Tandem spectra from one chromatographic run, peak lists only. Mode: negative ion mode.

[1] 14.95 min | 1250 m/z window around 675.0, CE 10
#1 311.2 / 100
#2 183.0 / 90
#3 369.0 / 61
#4 169.0 / 40
#5 325.2 / 32
#6 427.0 / 28
#7 339.2 / 21
#8 312.2 / 20
#9 113.0 / 18
#10 119.1 / 14
#11 175.0 / 13
#12 184.0 / 13
#13 219.0 / 12
#14 297.2 / 11
#15 413.0 / 11
#16 249.0 / 10
#17 407.0 / 9
#18 379.2 / 8

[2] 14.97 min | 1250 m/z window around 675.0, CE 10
#1 311.2 / 100
#2 183.0 / 91
#3 369.0 / 63
#4 169.0 / 40
#5 325.2 / 33
#6 427.0 / 21
#7 339.2 / 21
#8 312.2 / 20
#9 113.0 / 18
#10 119.1 / 14
#11 175.0 / 14
#12 184.0 / 13
#13 219.0 / 13
#14 297.2 / 12
#15 413.0 / 10
#16 249.0 / 10
#17 379.2 / 8
#18 313.2 / 8

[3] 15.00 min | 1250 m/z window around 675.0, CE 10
#1 311.2 / 100
#2 183.0 / 83
#3 369.0 / 69
#4 169.0 / 41
#5 325.2 / 33
#6 339.2 / 21
#7 312.2 / 21
#8 113.0 / 18
#9 175.0 / 14
#10 427.0 / 13
#11 119.1 / 13
#12 219.0 / 13
#13 184.0 / 12
#14 297.2 / 12
#15 413.0 / 12
#16 249.0 / 10
#17 379.2 / 8
#18 313.2 / 7

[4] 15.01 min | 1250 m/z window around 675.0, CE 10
#1 311.2 / 100
#2 183.0 / 93
#3 369.0 / 71
#4 169.0 / 44
#5 325.2 / 34
#6 312.2 / 22
#7 339.2 / 21
#8 113.0 / 19
#9 119.1 / 15
#10 175.0 / 14
#11 184.0 / 13
#12 297.2 / 12
#13 219.0 / 12
#14 249.0 / 11
#15 413.0 / 11
#16 427.0 / 10
#17 379.2 / 8
#18 326.2 / 8

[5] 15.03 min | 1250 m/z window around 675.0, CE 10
#1 311.2 / 100
#2 183.0 / 88
#3 369.0 / 71
#4 169.0 / 42
#5 325.2 / 34
#6 339.2 / 22
#7 312.2 / 20
#8 113.0 / 19
#9 119.1 / 14
#10 184.0 / 14
#11 175.0 / 13
#12 297.2 / 13
#13 219.0 / 12
#14 249.0 / 11
#15 413.0 / 11
#16 379.2 / 8
#17 427.0 / 8
#18 326.2 / 7

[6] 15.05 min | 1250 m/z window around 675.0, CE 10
#1 311.2 / 100
#2 183.0 / 88
#3 369.0 / 73
#4 169.0 / 43
#5 325.2 / 35
#6 339.2 / 21
#7 312.2 / 21
#8 113.0 / 20
#9 175.0 / 15
#10 119.1 / 14
#11 184.0 / 14
#12 297.2 / 13
#13 249.0 / 12
#14 219.0 / 12
#15 413.0 / 11
#16 379.2 / 8
#17 326.2 / 8
#18 313.2 / 8

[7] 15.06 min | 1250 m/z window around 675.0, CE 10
#1 311.2 / 100
#2 183.0 / 90
#3 369.0 / 78
#4 169.0 / 43
#5 325.2 / 35
#6 339.2 / 22
#7 113.0 / 22
#8 312.2 / 20
#9 175.0 / 15
#10 119.1 / 14
#11 184.0 / 13
#12 249.0 / 13
#13 297.2 / 13
#14 219.0 / 12
#15 413.0 / 11
#16 379.2 / 8
#17 119.0 / 8
#18 326.2 / 8

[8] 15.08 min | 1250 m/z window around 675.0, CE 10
#1 311.2 / 100
#2 183.0 / 90
#3 369.0 / 76
#4 169.0 / 41
#5 325.2 / 36
#6 113.0 / 24
#7 339.2 / 22
#8 312.2 / 21
#9 175.0 / 15
#10 119.1 / 14
#11 184.0 / 14
#12 249.0 / 14
#13 297.2 / 13
#14 413.0 / 11
#15 219.0 / 11
#16 379.2 / 9
#17 255.2 / 9
#18 119.0 / 8

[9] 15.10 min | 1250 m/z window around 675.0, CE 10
#1 311.2 / 100
#2 183.0 / 91
#3 369.0 / 76
#4 169.0 / 39
#5 325.2 / 37
#6 113.0 / 24
#7 339.2 / 23
#8 312.2 / 21
#9 175.0 / 16
#10 119.1 / 15
#11 249.0 / 14
#12 184.0 / 14
#13 297.2 / 13
#14 413.0 / 12
#15 219.0 / 11
#16 367.2 / 10
#17 299.2 / 10
#18 379.2 / 9

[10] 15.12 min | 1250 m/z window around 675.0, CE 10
#1 311.2 / 100
#2 183.0 / 90
#3 369.0 / 69
#4 325.2 / 37
#5 169.0 / 35
#6 113.0 / 24
#7 339.2 / 22
#8 312.2 / 21
#9 175.0 / 15
#10 119.1 / 14
#11 184.0 / 14
#12 249.0 / 14
#13 297.2 / 13
#14 219.0 / 10
#15 413.0 / 10
#16 379.2 / 9
#17 281.3 / 9
#18 119.0 / 8

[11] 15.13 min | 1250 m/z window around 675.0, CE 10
#1 311.2 / 100
#2 183.0 / 90
#3 369.0 / 66
#4 325.2 / 39
#5 169.0 / 32
#6 113.0 / 24
#7 339.2 / 23
#8 312.2 / 21
#9 175.0 / 15
#10 249.0 / 14
#11 119.1 / 14
#12 184.0 / 14
#13 297.2 / 13
#14 281.3 / 12
#15 219.0 / 9
#16 413.0 / 9
#17 119.0 / 9
#18 379.2 / 9

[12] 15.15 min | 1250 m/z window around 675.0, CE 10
#1 311.2 / 100
#2 183.0 / 90
#3 369.0 / 65
#4 325.2 / 39
#5 169.0 / 30
#6 113.0 / 24
#7 339.2 / 24
#8 312.2 / 21
#9 175.0 / 15
#10 249.0 / 15
#11 184.0 / 14
#12 119.1 / 14
#13 281.3 / 14
#14 297.2 / 13
#15 119.0 / 9
#16 326.2 / 9
#17 219.0 / 9
#18 413.0 / 9

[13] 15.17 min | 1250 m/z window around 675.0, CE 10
#1 311.2 / 100
#2 183.0 / 94
#3 369.0 / 63
#4 325.2 / 39
#5 169.0 / 28
#6 113.0 / 24
#7 339.2 / 23
#8 312.2 / 21
#9 175.0 / 16
#10 249.0 / 15
#11 184.0 / 15
#12 297.2 / 14
#13 119.1 / 14
#14 119.0 / 9
#15 317.0 / 9
#16 413.0 / 9
#17 281.3 / 9
#18 326.2 / 9

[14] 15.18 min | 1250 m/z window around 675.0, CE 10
#1 311.2 / 100
#2 183.0 / 93
#3 369.0 / 62
#4 325.2 / 40
#5 169.0 / 27
#6 113.0 / 25
#7 339.2 / 24
#8 312.2 / 21
#9 175.0 / 16
#10 249.0 / 16
#11 184.0 / 15
#12 119.1 / 15
#13 297.2 / 13
#14 317.0 / 10
#15 326.2 / 9
#16 119.0 / 9
#17 413.0 / 9
#18 379.2 / 9

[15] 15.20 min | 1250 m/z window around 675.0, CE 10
#1 311.2 / 100
#2 183.0 / 94
#3 369.0 / 57
#4 325.2 / 41
#5 113.0 / 26
#6 339.2 / 25
#7 169.0 / 24
#8 312.2 / 21
#9 249.0 / 16
#10 175.0 / 16
#11 119.1 / 15
#12 184.0 / 15
#13 297.2 / 14
#14 317.0 / 10
#15 326.2 / 9
#16 119.0 / 9
#17 379.2 / 8
#18 99.9 / 8

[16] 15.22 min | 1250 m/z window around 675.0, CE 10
#1 311.2 / 100
#2 183.0 / 91
#3 369.0 / 56
#4 325.2 / 42
#5 113.0 / 25
#6 339.2 / 24
#7 169.0 / 23
#8 312.2 / 20
#9 249.0 / 17
#10 175.0 / 16
#11 184.0 / 15
#12 119.1 / 14
#13 297.2 / 14
#14 331.3 / 10
#15 317.0 / 10
#16 326.2 / 9
#17 99.9 / 8
#18 379.2 / 8

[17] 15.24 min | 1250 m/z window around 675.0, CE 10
#1 311.2 / 100
#2 183.0 / 95
#3 369.0 / 52
#4 325.2 / 43
#5 113.0 / 26
#6 339.2 / 24
#7 169.0 / 23
#8 312.2 / 21
#9 249.0 / 17
#10 175.0 / 17
#11 184.0 / 15
#12 119.1 / 14
#13 297.2 / 14
#14 317.0 / 10
#15 326.2 / 9
#16 99.9 / 9
#17 379.2 / 8
#18 181.0 / 8

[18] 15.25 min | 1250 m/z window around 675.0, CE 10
#1 311.2 / 100
#2 183.0 / 94
#3 369.0 / 50
#4 325.2 / 44
#5 113.0 / 28
#6 339.2 / 25
#7 169.0 / 23
#8 312.2 / 21
#9 249.0 / 18
#10 175.0 / 17
#11 184.0 / 16
#12 297.2 / 15
#13 119.1 / 14
#14 317.0 / 10
#15 326.2 / 10
#16 99.9 / 9
#17 181.0 / 8
#18 313.2 / 8

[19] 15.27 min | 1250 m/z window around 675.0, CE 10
#1 311.2 / 100
#2 183.0 / 96
#3 369.0 / 49
#4 325.2 / 46
#5 113.0 / 27
#6 339.2 / 26
#7 169.0 / 22
#8 312.2 / 21
#9 249.0 / 18
#10 175.0 / 17
#11 184.0 / 15
#12 119.1 / 15
#13 297.2 / 15
#14 317.0 / 11
#15 326.2 / 10
#16 99.9 / 9
#17 379.2 / 9
#18 181.0 / 8

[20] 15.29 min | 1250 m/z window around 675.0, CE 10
#1 311.2 / 100
#2 183.0 / 93
#3 369.0 / 48
#4 325.2 / 47
#5 113.0 / 28
#6 339.2 / 25
#7 169.0 / 22
#8 312.2 / 21
#9 249.0 / 18
#10 175.0 / 17
#11 184.0 / 16
#12 297.2 / 15
#13 119.1 / 15
#14 317.0 / 11
#15 326.2 / 10
#16 99.9 / 9
#17 379.2 / 9
#18 181.0 / 8

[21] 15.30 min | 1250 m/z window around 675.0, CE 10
#1 311.2 / 100
#2 183.0 / 98
#3 369.0 / 49
#4 325.2 / 48
#5 113.0 / 30
#6 339.2 / 26
#7 169.0 / 23
#8 312.2 / 21
#9 249.0 / 20
#10 175.0 / 18
#11 184.0 / 16
#12 297.2 / 15
#13 119.1 / 15
#14 317.0 / 12
#15 326.2 / 11
#16 99.9 / 10
#17 181.0 / 9
#18 379.2 / 9

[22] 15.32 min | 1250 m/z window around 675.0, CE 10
#1 311.2 / 100
#2 183.0 / 96
#3 369.0 / 51
#4 325.2 / 49
#5 113.0 / 30
#6 169.0 / 26
#7 339.2 / 26
#8 249.0 / 20
#9 312.2 / 20
#10 175.0 / 18
#11 184.0 / 16
#12 119.1 / 15
#13 297.2 / 14
#14 317.0 / 12
#15 326.2 / 11
#16 181.0 / 9
#17 99.9 / 9
#18 379.2 / 9

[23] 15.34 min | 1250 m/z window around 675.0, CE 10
#1 311.2 / 100
#2 183.0 / 98
#3 369.0 / 60
#4 325.2 / 50
#5 169.0 / 35
#6 113.0 / 32
#7 339.2 / 27
#8 312.2 / 21
#9 249.0 / 20
#10 175.0 / 19
#11 184.0 / 17
#12 297.2 / 15
#13 119.1 / 15
#14 317.0 / 13
#15 326.2 / 12
#16 219.0 / 11
#17 181.0 / 10
#18 413.0 / 10

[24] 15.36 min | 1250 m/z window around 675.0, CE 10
#1 311.2 / 100
#2 183.0 / 98
#3 369.0 / 82
#4 169.0 / 52
#5 325.2 / 51
#6 113.0 / 31
#7 339.2 / 27
#8 312.2 / 21
#9 249.0 / 20
#10 175.0 / 19
#11 184.0 / 16
#12 219.0 / 16
#13 297.2 / 15
#14 119.1 / 15
#15 413.0 / 14
#16 317.0 / 13
#17 326.2 / 11
#18 481.0 / 10

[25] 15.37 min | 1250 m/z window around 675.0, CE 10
#1 369.0 / 100
#2 311.2 / 84
#3 183.0 / 81
#4 169.0 / 68
#5 325.2 / 43
#6 113.0 / 24
#7 339.2 / 23
#8 219.0 / 21
#9 413.0 / 18
#10 312.2 / 17
#11 249.0 / 17
#12 175.0 / 15
#13 184.0 / 14
#14 297.2 / 13
#15 481.0 / 12
#16 119.1 / 12
#17 317.0 / 10
#18 326.2 / 10

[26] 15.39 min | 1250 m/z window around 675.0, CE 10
#1 369.0 / 100
#2 169.0 / 72
#3 311.2 / 56
#4 183.0 / 55
#5 325.2 / 31
#6 219.0 / 22
#7 413.0 / 18
#8 113.0 / 16
#9 339.2 / 15
#10 481.0 / 12
#11 312.2 / 12
#12 249.0 / 11
#13 455.0 / 11
#14 175.0 / 11
#15 849.0 / 10
#16 184.0 / 10
#17 297.2 / 9
#18 119.1 / 9

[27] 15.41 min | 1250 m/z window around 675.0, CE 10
#1 369.0 / 100
#2 169.0 / 75
#3 183.0 / 41
#4 311.2 / 40
#5 219.0 / 23
#6 325.2 / 22
#7 413.0 / 18
#8 848.9 / 14
#9 455.0 / 14
#10 481.0 / 12
#11 339.2 / 11
#12 113.0 / 11
#13 312.2 / 8
#14 370.0 / 8
#15 249.0 / 8
#16 175.0 / 8
#17 119.0 / 7
#18 184.0 / 7

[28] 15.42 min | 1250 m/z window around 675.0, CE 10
#1 369.0 / 100
#2 169.0 / 81
#3 183.0 / 31
#4 311.2 / 31
#5 219.0 / 24
#6 413.0 / 19
#7 848.9 / 17
#8 325.2 / 17
#9 455.0 / 16
#10 481.0 / 12
#11 339.2 / 8
#12 113.0 / 8
#13 370.0 / 8
#14 119.0 / 8
#15 312.2 / 6
#16 249.0 / 6
#17 175.0 / 6
#18 184.0 / 5

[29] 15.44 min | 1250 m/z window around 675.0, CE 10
#1 369.0 / 100
#2 169.0 / 83
#3 219.0 / 25
#4 183.0 / 24
#5 311.2 / 23
#6 848.9 / 22
#7 455.0 / 21
#8 413.0 / 20
#9 325.2 / 13
#10 481.0 / 11
#11 370.0 / 8
#12 119.0 / 7
#13 339.2 / 6
#14 113.0 / 6
#15 312.2 / 5
#16 1284.9 / 5
#17 175.0 / 4
#18 184.0 / 4

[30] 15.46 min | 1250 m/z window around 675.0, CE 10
#1 369.0 / 100
#2 169.0 / 84
#3 219.0 / 26
#4 848.9 / 25
#5 455.0 / 24
#6 413.0 / 21
#7 183.0 / 18
#8 311.2 / 18
#9 325.2 / 10
#10 481.0 / 10
#11 370.0 / 9
#12 119.0 / 8
#13 1284.9 / 6
#14 339.2 / 5
#15 849.9 / 5
#16 369.2 / 4
#17 113.0 / 4
#18 827.0 / 4

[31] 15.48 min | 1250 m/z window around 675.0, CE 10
#1 369.0 / 100
#2 169.0 / 84
#3 848.9 / 30
#4 455.0 / 29
#5 219.0 / 28
#6 413.0 / 23
#7 183.0 / 15
#8 311.2 / 15
#9 370.0 / 9
#10 325.2 / 9
#11 481.0 / 8
#12 119.0 / 8
#13 1284.9 / 8
#14 850.0 / 5
#15 369.2 / 5
#16 339.2 / 4
#17 827.0 / 4
#18 169.1 / 4

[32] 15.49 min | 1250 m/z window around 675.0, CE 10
#1 369.0 / 100
#2 169.0 / 84
#3 848.9 / 32
#4 455.0 / 31
#5 219.0 / 30
#6 413.0 / 24
#7 183.0 / 13
#8 311.2 / 12
#9 370.0 / 9
#10 1284.9 / 9
#11 119.0 / 8
#12 481.0 / 8
#13 325.2 / 8
#14 850.0 / 6
#15 369.2 / 5
#16 169.1 / 4
#17 170.0 / 4
#18 827.0 / 4

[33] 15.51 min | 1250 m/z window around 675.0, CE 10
#1 369.0 / 100
#2 169.0 / 84
#3 848.9 / 34
#4 455.0 / 33
#5 219.0 / 29
#6 413.0 / 25
#7 183.0 / 12
#8 311.2 / 12
#9 1284.9 / 10
#10 370.0 / 10
#11 119.0 / 8
#12 481.0 / 8
#13 325.2 / 7
#14 850.0 / 6
#15 369.2 / 6
#16 169.1 / 4
#17 827.0 / 4
#18 170.0 / 4

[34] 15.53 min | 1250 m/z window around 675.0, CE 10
#1 369.0 / 100
#2 169.0 / 84
#3 848.9 / 34
#4 455.0 / 33
#5 219.0 / 29
#6 413.0 / 25
#7 183.0 / 12
#8 311.2 / 11
#9 1284.9 / 10
#10 370.0 / 9
#11 119.0 / 9
#12 481.0 / 8
#13 325.2 / 7
#14 850.0 / 6
#15 369.2 / 6
#16 827.0 / 4
#17 169.1 / 4
#18 170.0 / 4

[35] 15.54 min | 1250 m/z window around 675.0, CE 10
#1 369.0 / 100
#2 169.0 / 84
#3 848.9 / 34
#4 455.0 / 33
#5 219.0 / 30
#6 413.0 / 25
#7 183.0 / 11
#8 311.2 / 11
#9 1284.9 / 10
#10 370.0 / 10
#11 119.0 / 8
#12 481.0 / 8
#13 325.2 / 7
#14 850.0 / 6
#15 369.2 / 6
#16 827.0 / 4
#17 169.1 / 4
#18 170.0 / 4

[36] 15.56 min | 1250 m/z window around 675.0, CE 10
#1 369.0 / 100
#2 169.0 / 83
#3 848.9 / 33
#4 455.0 / 33
#5 219.0 / 29
#6 413.0 / 25
#7 183.0 / 12
#8 311.2 / 11
#9 1284.9 / 10
#10 370.0 / 9
#11 119.0 / 8
#12 481.0 / 8
#13 325.2 / 7
#14 850.0 / 6
#15 369.2 / 6
#16 169.1 / 4
#17 827.0 / 4
#18 170.0 / 4

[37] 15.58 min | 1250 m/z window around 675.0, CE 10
#1 369.0 / 100
#2 169.0 / 84
#3 848.9 / 34
#4 455.0 / 32
#5 219.0 / 29
#6 413.0 / 25
#7 183.0 / 12
#8 311.2 / 11
#9 1284.9 / 10
#10 370.0 / 9
#11 119.0 / 8
#12 481.0 / 8
#13 325.2 / 7
#14 850.0 / 6
#15 369.2 / 5
#16 827.0 / 4
#17 169.1 / 4
#18 170.0 / 4

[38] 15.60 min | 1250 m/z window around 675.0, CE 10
#1 369.0 / 100
#2 169.0 / 84
#3 848.9 / 33
#4 455.0 / 33
#5 219.0 / 29
#6 413.0 / 25
#7 183.0 / 12
#8 311.2 / 11
#9 1284.9 / 10
#10 370.0 / 9
#11 119.0 / 8
#12 481.0 / 8
#13 325.2 / 8
#14 850.0 / 6
#15 369.2 / 5
#16 827.0 / 4
#17 169.1 / 4
#18 170.0 / 4

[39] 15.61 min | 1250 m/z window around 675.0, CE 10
#1 369.0 / 100
#2 169.0 / 84
#3 848.9 / 32
#4 455.0 / 31
#5 219.0 / 29
#6 413.0 / 25
#7 183.0 / 12
#8 311.2 / 11
#9 1284.9 / 10
#10 370.0 / 9
#11 481.0 / 8
#12 119.0 / 8
#13 325.2 / 8
#14 850.0 / 6
#15 369.2 / 5
#16 827.0 / 4
#17 169.1 / 4
#18 170.0 / 4

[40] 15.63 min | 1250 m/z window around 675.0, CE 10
#1 369.0 / 100
#2 169.0 / 84
#3 848.9 / 32
#4 455.0 / 31
#5 219.0 / 29
#6 413.0 / 24
#7 183.0 / 12
#8 311.2 / 11
#9 370.0 / 9
#10 1284.9 / 9
#11 481.0 / 9
#12 119.0 / 8
#13 325.2 / 8
#14 850.0 / 6
#15 369.2 / 5
#16 827.0 / 4
#17 169.1 / 4
#18 170.0 / 4

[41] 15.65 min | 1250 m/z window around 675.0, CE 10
#1 369.0 / 100
#2 169.0 / 84
#3 848.9 / 31
#4 455.0 / 30
#5 219.0 / 28
#6 413.0 / 25
#7 183.0 / 12
#8 311.2 / 11
#9 370.0 / 9
#10 1284.9 / 9
#11 481.0 / 9
#12 325.2 / 8
#13 119.0 / 8
#14 850.0 / 6
#15 369.2 / 5
#16 827.0 / 4
#17 169.1 / 4
#18 339.2 / 4

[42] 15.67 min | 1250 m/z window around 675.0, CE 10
#1 369.0 / 100
#2 169.0 / 84
#3 848.9 / 30
#4 455.0 / 30
#5 219.0 / 28
#6 413.0 / 24
#7 183.0 / 12
#8 311.2 / 11
#9 370.0 / 9
#10 481.0 / 9
#11 1284.9 / 9
#12 325.2 / 8
#13 119.0 / 8
#14 849.9 / 5
#15 369.2 / 5
#16 827.0 / 4
#17 169.1 / 4
#18 339.2 / 4

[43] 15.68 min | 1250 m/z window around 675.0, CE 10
#1 369.0 / 100
#2 169.0 / 83
#3 848.9 / 30
#4 455.0 / 30
#5 219.0 / 28
#6 413.0 / 24
#7 183.0 / 13
#8 311.2 / 11
#9 370.0 / 9
#10 481.0 / 9
#11 1284.9 / 9
#12 325.2 / 8
#13 119.0 / 8
#14 850.0 / 5
#15 369.2 / 5
#16 827.0 / 4
#17 339.2 / 4
#18 169.1 / 4

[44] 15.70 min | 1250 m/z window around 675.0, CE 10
#1 369.0 / 100
#2 169.0 / 83
#3 455.0 / 31
#4 848.9 / 31
#5 219.0 / 27
#6 413.0 / 24
#7 183.0 / 13
#8 311.2 / 11
#9 1284.9 / 10
#10 481.0 / 9
#11 370.0 / 9
#12 325.2 / 9
#13 119.0 / 8
#14 850.0 / 5
#15 369.2 / 5
#16 827.0 / 4
#17 339.2 / 4
#18 169.1 / 4

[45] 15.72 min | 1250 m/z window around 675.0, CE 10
#1 369.0 / 100
#2 169.0 / 82
#3 848.9 / 32
#4 455.0 / 32
#5 219.0 / 27
#6 413.0 / 25
#7 183.0 / 13
#8 311.2 / 11
#9 1284.9 / 10
#10 481.0 / 10
#11 370.0 / 9
#12 325.2 / 9
#13 119.0 / 8
#14 850.0 / 6
#15 369.2 / 5
#16 827.0 / 4
#17 339.2 / 4
#18 113.0 / 4

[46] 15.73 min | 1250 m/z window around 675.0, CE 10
#1 369.0 / 100
#2 169.0 / 82
#3 848.9 / 30
#4 455.0 / 30
#5 219.0 / 27
#6 413.0 / 24
#7 183.0 / 13
#8 311.2 / 12
#9 481.0 / 10
#10 1284.9 / 9
#11 325.2 / 9
#12 370.0 / 9
#13 119.0 / 7
#14 850.0 / 5
#15 369.2 / 5
#16 827.0 / 4
#17 113.0 / 4
#18 339.2 / 4

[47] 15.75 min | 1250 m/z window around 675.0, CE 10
#1 369.0 / 100
#2 169.0 / 82
#3 455.0 / 27
#4 848.9 / 27
#5 219.0 / 26
#6 413.0 / 24
#7 183.0 / 14
#8 311.2 / 12
#9 481.0 / 10
#10 325.2 / 9
#11 370.0 / 9
#12 1284.9 / 8
#13 119.0 / 7
#14 849.9 / 5
#15 369.2 / 5
#16 113.0 / 4
#17 339.2 / 4
#18 827.0 / 4

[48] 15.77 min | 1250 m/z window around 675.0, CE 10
#1 369.0 / 100
#2 169.0 / 81
#3 848.9 / 27
#4 455.0 / 27
#5 219.0 / 26
#6 413.0 / 24
#7 183.0 / 14
#8 311.2 / 12
#9 481.0 / 10
#10 325.2 / 9
#11 370.0 / 9
#12 1284.9 / 8
#13 119.0 / 7
#14 850.0 / 5
#15 113.0 / 5
#16 369.2 / 5
#17 339.2 / 5
#18 827.0 / 4

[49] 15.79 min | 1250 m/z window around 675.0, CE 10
#1 369.0 / 100
#2 169.0 / 82
#3 219.0 / 26
#4 848.9 / 26
#5 455.0 / 25
#6 413.0 / 23
#7 183.0 / 14
#8 311.2 / 12
#9 481.0 / 10
#10 325.2 / 10
#11 370.0 / 8
#12 119.0 / 7
#13 1284.9 / 7
#14 113.0 / 5
#15 850.0 / 5
#16 369.2 / 4
#17 339.2 / 4
#18 827.0 / 4

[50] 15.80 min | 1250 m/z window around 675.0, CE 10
#1 369.0 / 100
#2 169.0 / 82
#3 219.0 / 26
#4 848.9 / 25
#5 455.0 / 24
#6 413.0 / 23
#7 183.0 / 14
#8 311.2 / 13
#9 481.0 / 11
#10 325.2 / 10
#11 370.0 / 8
#12 119.0 / 8
#13 1284.9 / 6
#14 113.0 / 5
#15 339.2 / 5
#16 850.0 / 4
#17 369.2 / 4
#18 249.0 / 4

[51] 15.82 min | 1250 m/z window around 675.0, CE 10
#1 369.0 / 100
#2 169.0 / 83
#3 219.0 / 25
#4 848.9 / 25
#5 455.0 / 24
#6 413.0 / 22
#7 183.0 / 15
#8 311.2 / 14
#9 481.0 / 11
#10 325.2 / 10
#11 370.0 / 8
#12 119.0 / 8
#13 1284.9 / 6
#14 113.0 / 6
#15 339.2 / 5
#16 850.0 / 4
#17 249.0 / 4
#18 369.2 / 4

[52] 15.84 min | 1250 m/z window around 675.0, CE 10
#1 369.0 / 100
#2 169.0 / 81
#3 219.0 / 25
#4 848.9 / 23
#5 413.0 / 22
#6 455.0 / 22
#7 183.0 / 15
#8 311.2 / 14
#9 481.0 / 11
#10 325.2 / 10
#11 370.0 / 8
#12 119.0 / 7
#13 113.0 / 6
#14 1284.9 / 6
#15 339.2 / 5
#16 249.0 / 5
#17 850.0 / 4
#18 369.2 / 4

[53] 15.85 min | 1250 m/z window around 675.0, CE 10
#1 369.0 / 100
#2 169.0 / 81
#3 219.0 / 25
#4 848.9 / 22
#5 455.0 / 22
#6 413.0 / 22
#7 183.0 / 16
#8 311.2 / 14
#9 481.0 / 11
#10 325.2 / 11
#11 370.0 / 8
#12 119.0 / 7
#13 113.0 / 6
#14 1284.9 / 5
#15 339.2 / 5
#16 249.0 / 5
#17 369.2 / 4
#18 850.0 / 4

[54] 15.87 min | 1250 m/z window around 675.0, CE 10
#1 369.0 / 100
#2 169.0 / 82
#3 219.0 / 25
#4 413.0 / 22
#5 455.0 / 21
#6 848.9 / 21
#7 183.0 / 17
#8 311.2 / 15
#9 481.0 / 11
#10 325.2 / 11
#11 370.0 / 8
#12 119.0 / 7
#13 113.0 / 7
#14 339.2 / 5
#15 249.0 / 5
#16 1284.9 / 5
#17 175.0 / 4
#18 369.2 / 4

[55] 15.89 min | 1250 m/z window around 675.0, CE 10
#1 369.0 / 100
#2 169.0 / 81
#3 219.0 / 24
#4 413.0 / 22
#5 848.9 / 20
#6 455.0 / 19
#7 183.0 / 16
#8 311.2 / 15
#9 481.0 / 12
#10 325.2 / 11
#11 370.0 / 8
#12 119.0 / 7
#13 113.0 / 7
#14 249.0 / 6
#15 339.2 / 5
#16 1284.9 / 5
#17 175.0 / 4
#18 317.0 / 4

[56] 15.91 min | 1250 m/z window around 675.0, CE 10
#1 369.0 / 100
#2 169.0 / 80
#3 219.0 / 24
#4 413.0 / 22
#5 848.9 / 20
#6 455.0 / 20
#7 183.0 / 17
#8 311.2 / 15
#9 325.2 / 12
#10 481.0 / 12
#11 370.0 / 8
#12 113.0 / 7
#13 119.0 / 7
#14 249.0 / 6
#15 339.2 / 6
#16 1284.9 / 5
#17 175.0 / 4
#18 317.0 / 4

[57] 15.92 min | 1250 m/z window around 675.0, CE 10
#1 369.0 / 100
#2 169.0 / 79
#3 219.0 / 24
#4 413.0 / 22
#5 848.9 / 19
#6 455.0 / 19
#7 183.0 / 18
#8 311.2 / 16
#9 481.0 / 12
#10 325.2 / 12
#11 370.0 / 8
#12 113.0 / 8
#13 119.0 / 7
#14 249.0 / 6
#15 339.2 / 6
#16 175.0 / 5
#17 1284.9 / 4
#18 317.0 / 4

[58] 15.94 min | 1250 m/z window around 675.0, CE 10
#1 369.0 / 100
#2 169.0 / 80
#3 219.0 / 24
#4 413.0 / 22
#5 848.9 / 19
#6 455.0 / 19
#7 183.0 / 18
#8 311.2 / 17
#9 481.0 / 12
#10 325.2 / 12
#11 113.0 / 9
#12 370.0 / 8
#13 249.0 / 7
#14 119.0 / 7
#15 339.2 / 6
#16 175.0 / 5
#17 317.0 / 5
#18 1284.9 / 5

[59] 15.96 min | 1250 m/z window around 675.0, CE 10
#1 369.0 / 100
#2 169.0 / 79
#3 219.0 / 24
#4 413.0 / 22
#5 183.0 / 19
#6 848.9 / 19
#7 455.0 / 18
#8 311.2 / 18
#9 325.2 / 12
#10 481.0 / 12
#11 113.0 / 9
#12 370.0 / 8
#13 249.0 / 7
#14 119.0 / 7
#15 339.2 / 6
#16 175.0 / 5
#17 317.0 / 5
#18 1284.9 / 4

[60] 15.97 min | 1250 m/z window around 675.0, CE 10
#1 369.0 / 100
#2 169.0 / 78
#3 219.0 / 24
#4 413.0 / 22
#5 183.0 / 20
#6 311.2 / 19
#7 455.0 / 18
#8 848.9 / 18
#9 325.2 / 13
#10 481.0 / 12
#11 113.0 / 10
#12 249.0 / 8
#13 370.0 / 8
#14 119.0 / 7
#15 339.2 / 6
#16 317.0 / 5
#17 175.0 / 5
#18 297.2 / 4

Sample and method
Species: Homo sapiens
Instrument: Waters Xevo-G2-S
Study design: T cells from a healthy donor were either left untransduced or transduced with a PTPRD-based CAR, then expanded for 9 days. Intracellular metabolites were profiled by untargeted LC-MS to compare the metabolism of CAR T-cells with untransduced T-cells.
Medium: TexMACS with IL-7, IL-15 and 3% human serum
Extract: 80% methanol
Clinical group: healthy donor
Genotype: untransduced (no CAR)
Material: T cells
Project: Metabolomic analysis of CAR T-cells and untransduced T-cells from healthy donor
